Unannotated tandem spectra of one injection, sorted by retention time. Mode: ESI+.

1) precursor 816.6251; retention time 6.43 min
30-100%:
631.564; 758.568
10-30%:
184.072
0-10%:
675.532

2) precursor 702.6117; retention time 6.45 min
30-100%:
522.524; 540.535
0-10%:
256.263; 266.283; 284.292; 302.306; 504.516

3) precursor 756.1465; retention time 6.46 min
30-100%:
184.073; 738.592
10-30%:
558.517; 576.536; 614.513
0-10%:
560.559; 576.553; 600.510; 696.478; 753.586

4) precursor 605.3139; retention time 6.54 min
30-100%:
605.317
10-30%:
575.303
0-10%:
117.010; 265.256; 347.177; 403.242; 441.289

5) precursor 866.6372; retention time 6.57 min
30-100%:
681.581; 808.582
0-10%:
184.073; 725.544

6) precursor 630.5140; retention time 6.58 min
30-100%:
500.432; 612.485
10-30%:
423.401; 499.432
0-10%:
149.073; 422.395

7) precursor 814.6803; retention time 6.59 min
30-100%:
629.546; 814.683
10-30%:
184.073
0-10%:
587.547; 628.527; 673.534; 731.590; 754.588; 755.501

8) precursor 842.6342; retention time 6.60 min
30-100%:
657.579; 784.584
0-10%:
184.073; 701.555

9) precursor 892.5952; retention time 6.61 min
30-100%:
707.591; 834.602
0-10%:
184.071; 615.569; 648.623; 650.627; 689.632; 792.674; 794.670; 812.679

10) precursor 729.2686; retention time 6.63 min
30-100%:
264.268; 548.534; 549.537; 566.551; 567.545; 711.594
10-30%:
184.074; 265.268; 546.516; 710.582

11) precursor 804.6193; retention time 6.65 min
30-100%:
605.551; 746.564
10-30%:
184.073; 619.563
0-10%:
621.491; 663.501; 663.548; 689.616; 745.482; 746.636

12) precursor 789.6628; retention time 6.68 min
30-100%:
604.536; 731.604
10-30%:
184.072
0-10%:
603.531; 605.544

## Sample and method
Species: Mus musculus
Time: 16 weeks of age
Strain: C57BL/6
Material: sciatic nerve
Treatment: control diet
Study: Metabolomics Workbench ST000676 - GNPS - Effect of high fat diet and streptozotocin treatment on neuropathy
